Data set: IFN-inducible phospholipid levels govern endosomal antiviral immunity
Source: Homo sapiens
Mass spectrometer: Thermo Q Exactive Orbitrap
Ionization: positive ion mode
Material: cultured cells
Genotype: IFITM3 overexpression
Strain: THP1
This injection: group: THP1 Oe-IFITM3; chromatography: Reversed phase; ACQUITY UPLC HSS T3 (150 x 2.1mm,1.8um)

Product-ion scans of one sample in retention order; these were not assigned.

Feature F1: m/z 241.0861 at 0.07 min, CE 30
mass;Int.
98.9758;1.00
116.9862;0.47
176.9830;0.26
158.0125;0.23
175.9850;0.20
158.9729;0.18
134.9965;0.17
160.0454;0.16
140.0020;0.13
177.9800;0.10
157.9748;0.07
114.9831;0.07
176.0227;0.06
142.0351;0.06
103.0759;0.05
178.0562;0.05
177.0439;0.04
153.9668;0.04
119.0195;0.04
161.0654;0.03
89.0604;0.03
159.9703;0.03
177.0182;0.03
131.9957;0.03
99.9793;0.03
135.9569;0.02
59.0501;0.02

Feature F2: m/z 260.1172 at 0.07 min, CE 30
mass;Int.
98.9758;1.00
116.9863;0.43
176.9832;0.33
158.0127;0.20
158.9727;0.19
176.0231;0.14
134.9965;0.13
194.9937;0.11
140.0020;0.11
160.0454;0.10
177.0430;0.10
164.9304;0.09
175.9853;0.09
104.9929;0.08
114.9829;0.07
135.9564;0.06
177.0175;0.05
258.0241;0.04
177.9815;0.04
132.1384;0.04

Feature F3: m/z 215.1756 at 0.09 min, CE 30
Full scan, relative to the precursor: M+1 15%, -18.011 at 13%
mass;Int.
98.9760;1.00
194.9933;0.77
175.9855;0.58
116.9858;0.41
176.9831;0.41
114.0917;0.36
215.1743;0.34
193.9954;0.30
155.1175;0.27
158.0122;0.20
157.9745;0.18
134.9955;0.17
116.9719;0.17
152.9387;0.16
131.9945;0.16
133.9743;0.14
152.9822;0.12
151.9857;0.12
146.9668;0.12

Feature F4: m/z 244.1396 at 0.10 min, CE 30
mass;Int.
98.9758;1.00
160.0451;0.51
116.9861;0.48
161.0657;0.44
142.0349;0.39
119.0188;0.38
101.0089;0.23
177.9805;0.20
179.0761;0.19
134.9963;0.15
158.0123;0.13
128.9536;0.13
176.9827;0.13
180.0769;0.12
178.0574;0.12
102.9689;0.11
137.0293;0.11
161.0401;0.09
114.0914;0.09
158.9727;0.09
120.0203;0.09
162.0433;0.08
140.0022;0.08
93.0094;0.08
159.9713;0.08
238.8612;0.07
139.9068;0.06

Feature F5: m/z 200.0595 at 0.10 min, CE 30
mass;Int.
176.9829;1.00
98.9758;0.76
175.9852;0.67
114.9829;0.49
116.9860;0.49
158.9724;0.40
177.9802;0.37
116.9724;0.37
153.9671;0.28
135.9567;0.23
131.9954;0.18
157.9742;0.17
134.9968;0.16
118.9676;0.15
132.9931;0.14
133.9908;0.10
159.9692;0.09
160.0456;0.08
158.0124;0.08
152.9690;0.07
134.9586;0.05
73.9568;0.04
100.0761;0.04
74.0972;0.04
117.9698;0.04
176.0223;0.04
142.0348;0.04
178.9830;0.04

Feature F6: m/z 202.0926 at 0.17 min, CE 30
mass;Int.
176.9829;1.00
98.9758;0.72
114.9830;0.48
116.9861;0.40
158.9724;0.36
177.9802;0.36
135.9565;0.29
153.9670;0.28
118.9677;0.19
175.9851;0.18
134.9967;0.16
116.9729;0.14
132.9928;0.13
133.9910;0.11
160.0454;0.11
159.9691;0.10
119.0190;0.07
179.9778;0.07
158.0124;0.06
131.9952;0.05
157.9747;0.05
152.9691;0.05
117.9700;0.05
120.9651;0.04
137.0292;0.04
73.9569;0.04
74.0971;0.04
178.0554;0.04

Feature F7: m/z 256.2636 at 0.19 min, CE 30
mass;Int.
98.9760;1.00
176.0232;0.79
158.0123;0.73
175.9856;0.68
194.9931;0.51
256.2640;0.42
176.9831;0.35
193.9952;0.28
116.9865;0.26
81.0705;0.23
92.0761;0.20
241.7988;0.19
194.0342;0.19
116.9723;0.18
57.0708;0.15

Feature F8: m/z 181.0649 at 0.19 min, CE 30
mass;Int.
98.9758;1.00
116.9862;0.54
134.9963;0.17
160.0453;0.13
116.9732;0.12
142.0353;0.10
138.9925;0.08
139.9879;0.08
119.0193;0.06
140.1043;0.05
118.9677;0.05
140.9909;0.04
142.9483;0.04
140.0015;0.04
158.0126;0.03
117.9698;0.03
178.0561;0.03
178.1232;0.03
86.0973;0.03
141.1387;0.03
99.9791;0.02
142.1224;0.02
127.0151;0.02
179.0357;0.02
116.0028;0.02
81.0701;0.02
97.9920;0.02
117.9899;0.02

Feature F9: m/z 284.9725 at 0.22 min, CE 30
mass;Int.
164.9296;1.00
89.0609;0.77
104.9924;0.76
202.8341;0.73

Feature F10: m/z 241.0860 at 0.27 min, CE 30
mass;Int.
98.9758;1.00
116.9862;0.50
176.9828;0.25
175.9851;0.17
158.9728;0.15
158.0124;0.15
134.9964;0.14
160.0454;0.13
140.0015;0.11
177.9799;0.08
176.0230;0.08
157.9747;0.06
177.0435;0.06
142.0349;0.05
103.0759;0.05
131.9953;0.04
89.0602;0.04
114.9828;0.04
117.0228;0.03
59.0502;0.03
177.0183;0.03
119.0193;0.03
153.9666;0.03
178.0560;0.03
135.9559;0.03
133.9910;0.03
99.9792;0.03
118.9679;0.02

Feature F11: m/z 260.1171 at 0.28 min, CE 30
mass;Int.
98.9758;1.00
116.9863;0.48
176.9829;0.35
158.0121;0.20
160.0454;0.19
176.0229;0.18
158.9724;0.17
175.9848;0.14
134.9964;0.13
164.9299;0.13
177.0433;0.13
140.0019;0.10
194.9932;0.08
104.9928;0.07
177.0183;0.06
177.9808;0.06
135.9559;0.05
157.9749;0.05
159.0079;0.04
153.9656;0.04
195.9890;0.04
111.1230;0.04
57.9389;0.03

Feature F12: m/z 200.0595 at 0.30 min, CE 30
mass;Int.
176.9829;1.00
98.9758;0.86
175.9851;0.59
158.9724;0.43
116.9860;0.40
114.9829;0.38
116.9724;0.33
177.9803;0.30
153.9670;0.28
135.9564;0.26
131.9953;0.17
157.9746;0.17
118.9677;0.12
132.9930;0.12
134.9963;0.12
133.9908;0.09
160.0452;0.08
159.9696;0.08
152.9691;0.06
134.9588;0.06
176.0231;0.06
73.9567;0.05
158.0123;0.05
119.0192;0.05
179.9787;0.04
140.0017;0.03
74.0970;0.03
117.9699;0.03

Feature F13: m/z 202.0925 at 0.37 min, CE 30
mass;Int.
176.9829;1.00
98.9758;0.67
116.9861;0.39
114.9830;0.39
177.9803;0.37
153.9669;0.35
158.9723;0.35
135.9566;0.26
175.9850;0.21
118.9675;0.21
132.9930;0.17
116.9727;0.13
134.9969;0.13
159.9700;0.10
160.0450;0.10
133.9904;0.09
73.9569;0.07
119.0191;0.06
131.9956;0.06
157.9744;0.06
142.0351;0.04
179.9780;0.04
158.0119;0.04
117.9697;0.04
102.0915;0.04
120.9655;0.04
199.9987;0.04
161.9675;0.04

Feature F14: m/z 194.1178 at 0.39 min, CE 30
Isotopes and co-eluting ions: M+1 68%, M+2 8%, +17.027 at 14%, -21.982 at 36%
mass;Int.
194.1160;1.00
89.0603;0.54
135.0439;0.43
155.1546;0.31
128.0004;0.31
154.1201;0.28
133.0859;0.22
125.9857;0.21
155.9959;0.16
58.0658;0.15
65.0835;0.14

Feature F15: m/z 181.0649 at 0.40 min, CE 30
mass;Int.
98.9758;1.00
116.9861;0.50
134.9965;0.16
160.0451;0.14
116.9731;0.11
142.0344;0.10
139.9877;0.08
138.9925;0.06
140.1045;0.05
142.1222;0.04
119.0191;0.04
118.9675;0.04
179.0354;0.04
178.0555;0.03
140.0018;0.03
56.9656;0.03
86.0971;0.03
158.0127;0.03
141.9832;0.03
142.9477;0.03
178.1225;0.03
99.9790;0.03
140.9906;0.02
127.0157;0.02

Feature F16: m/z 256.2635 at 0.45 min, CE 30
mass;Int.
176.0224;1.00
98.9758;0.97
175.9852;0.69
256.2633;0.64
158.0124;0.46
193.9962;0.43
194.9937;0.39
116.9854;0.31
176.9826;0.30
80.9484;0.24
89.0606;0.21
64.0335;0.18
52.9615;0.17

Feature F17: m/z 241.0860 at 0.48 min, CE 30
mass;Int.
98.9758;1.00
116.9862;0.49
176.9828;0.22
158.0124;0.20
134.9965;0.17
175.9855;0.16
158.9722;0.14
140.0022;0.13
160.0453;0.13
177.9803;0.12
176.0228;0.08
177.0437;0.06
157.9745;0.06
103.0758;0.05
114.9830;0.05
142.0349;0.05
119.0191;0.05
89.0604;0.04
59.0501;0.03
153.9671;0.03
159.9704;0.03
99.9792;0.03
131.9954;0.03
178.0572;0.03
207.1390;0.03
132.9936;0.03
102.1283;0.02
109.1012;0.02

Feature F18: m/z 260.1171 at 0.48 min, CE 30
mass;Int.
98.9758;1.00
116.9864;0.41
176.9829;0.31
158.0127;0.19
160.0454;0.16
158.9727;0.15
194.9930;0.12
114.9829;0.10
176.0230;0.09
134.9969;0.09
164.9300;0.09
140.0021;0.08
175.9852;0.08
177.0431;0.08
104.9925;0.07
195.9897;0.05
161.0656;0.04
135.9567;0.04
178.0571;0.04
174.2252;0.04
159.0078;0.04
153.9666;0.03
72.0370;0.03
66.0924;0.03

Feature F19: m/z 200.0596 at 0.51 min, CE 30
mass;Int.
176.9829;1.00
98.9758;0.96
175.9852;0.67
114.9829;0.46
116.9860;0.43
158.9725;0.43
116.9724;0.39
177.9802;0.33
153.9670;0.28
135.9566;0.25
131.9955;0.20
157.9747;0.17
134.9966;0.17
132.9932;0.16
118.9677;0.15
160.0451;0.10
133.9909;0.09
152.9689;0.07
159.9693;0.07
134.9587;0.07
158.0124;0.07
179.9780;0.06
73.9569;0.06
74.0970;0.05
176.0227;0.05
100.0761;0.05
117.9700;0.04
178.0559;0.04

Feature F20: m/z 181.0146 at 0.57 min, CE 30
mass;Int.
98.9758;1.00
116.9861;0.54
160.0454;0.14
134.9966;0.12
116.9731;0.10
142.0348;0.10
119.0191;0.06
140.1047;0.05
138.9928;0.05
139.9879;0.04
118.9675;0.04
140.0017;0.04
178.1226;0.04
158.0123;0.04
127.0160;0.03
141.9838;0.03
140.9906;0.03
142.1227;0.03
56.9657;0.03
101.0087;0.03
117.9701;0.02
86.0970;0.02
99.9794;0.02

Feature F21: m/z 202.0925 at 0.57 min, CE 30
mass;Int.
176.9830;1.00
98.9758;0.82
158.9724;0.45
114.9830;0.44
116.9862;0.40
177.9803;0.33
153.9671;0.31
135.9565;0.29
175.9854;0.23
118.9675;0.20
132.9930;0.17
134.9968;0.14
116.9728;0.11
159.9693;0.11
160.0455;0.10
133.9909;0.08
73.9569;0.08
131.9954;0.07
119.0191;0.07
179.9784;0.07
117.9702;0.05
142.0350;0.05
158.0124;0.05
178.0561;0.05
154.9645;0.04
140.0018;0.04
102.9689;0.04
102.0916;0.04

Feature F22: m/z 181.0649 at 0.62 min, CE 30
mass;Int.
98.9758;1.00
116.9861;0.48
134.9965;0.19
160.0452;0.11
142.0347;0.10
116.9734;0.07
138.9925;0.06
140.0018;0.05
142.1225;0.05
118.9677;0.05
119.0192;0.04
139.9883;0.04
158.0126;0.03
140.1047;0.03
86.0973;0.03
140.9914;0.03
56.9656;0.03
142.9482;0.03
117.9703;0.03
141.1387;0.02
127.0160;0.02
178.1226;0.02

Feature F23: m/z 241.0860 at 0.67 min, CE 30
mass;Int.
98.9758;1.00
116.9862;0.52
176.9828;0.23
158.0122;0.21
175.9851;0.21
134.9964;0.15
160.0453;0.15
158.9720;0.14
140.0018;0.14
177.9799;0.09
176.0232;0.08
114.9831;0.06
177.0437;0.05
142.0349;0.05
157.9751;0.04
178.0558;0.04
131.9953;0.04
103.0758;0.03
135.9563;0.03
59.0499;0.03
153.9673;0.03
159.9700;0.03
118.9675;0.03
177.0167;0.03
89.0605;0.02

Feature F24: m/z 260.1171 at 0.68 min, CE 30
mass;Int.
98.9758;1.00
116.9862;0.56
176.9831;0.34
158.0123;0.23
176.0228;0.21
160.0454;0.19
158.9725;0.17
134.9964;0.16
175.9851;0.12
164.9299;0.12
140.0021;0.11
194.9933;0.11
177.0436;0.10
104.9927;0.09
114.9833;0.07
178.0560;0.07
195.9895;0.06
153.9669;0.06
198.9023;0.05
177.9806;0.05
157.9748;0.04
99.0688;0.04
114.0907;0.04
61.0861;0.04

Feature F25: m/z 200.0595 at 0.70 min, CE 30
mass;Int.
176.9829;1.00
98.9758;0.94
175.9851;0.69
114.9829;0.48
116.9860;0.46
158.9724;0.45
177.9802;0.35
116.9723;0.33
153.9670;0.30
135.9566;0.26
157.9746;0.19
134.9966;0.18
131.9954;0.17
118.9676;0.15
132.9929;0.14
159.9695;0.11
133.9907;0.09
158.0121;0.08
160.0450;0.08
152.9690;0.07
176.0233;0.06
179.9778;0.06
73.9568;0.05
100.0761;0.05
134.9587;0.05
154.9648;0.04
178.0559;0.04
142.0347;0.04

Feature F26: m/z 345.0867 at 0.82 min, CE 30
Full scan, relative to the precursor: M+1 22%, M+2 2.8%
mass;Int.
345.0867;1.00
301.0972;0.01
136.0619;0.01

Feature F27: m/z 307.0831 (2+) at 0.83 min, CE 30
mass;Int.
84.0451;1.00
130.0499;0.98
177.0329;0.39
176.9946;0.32
97.0291;0.29
76.0401;0.28
231.0443;0.28
148.0602;0.18
179.0484;0.16
355.0741;0.14
76.0223;0.14
131.0452;0.12
162.0222;0.11
257.0759;0.10
235.0201;0.09
233.0589;0.08
102.0555;0.08
74.0068;0.08
92.0767;0.07
243.0427;0.07
356.0769;0.06
85.0480;0.06
209.0051;0.06
232.0481;0.05
144.0117;0.05
88.0399;0.05
597.9436;0.05
211.0204;0.05

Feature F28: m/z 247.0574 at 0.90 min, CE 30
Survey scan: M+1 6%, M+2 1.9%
mass;Int.
98.9846;1.00
173.0209;0.33
70.0659;0.13
186.0219;0.11
142.0321;0.11
148.0604;0.04
84.0451;0.04
75.0447;0.04
130.0500;0.03
204.0326;0.03
170.0266;0.03
102.0552;0.03
247.0574;0.03
88.0399;0.03
245.1129;0.02

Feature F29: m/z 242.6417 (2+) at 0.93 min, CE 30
mass;Int.
104.1074;1.00
242.6419;0.86
88.0399;0.66
125.0000;0.59
142.0322;0.55
86.0970;0.53
70.0659;0.51
185.1283;0.48
134.0448;0.44
240.1703;0.40
153.6124;0.36
184.0733;0.34
84.0814;0.34
306.2172;0.29
351.2385;0.26
369.2492;0.26
102.1282;0.23
245.1131;0.21
197.6445;0.18
234.1282;0.18
170.0271;0.17
334.2117;0.17
183.0417;0.16
116.0345;0.15
98.9846;0.14
185.6298;0.12
67.0551;0.11
60.0816;0.10

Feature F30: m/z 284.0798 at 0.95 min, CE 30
mass;Int.
164.9300;1.00
142.9481;0.14
266.8782;0.05
168.9636;0.04
244.8960;0.04
186.9116;0.02
124.9376;0.02
228.0374;0.02
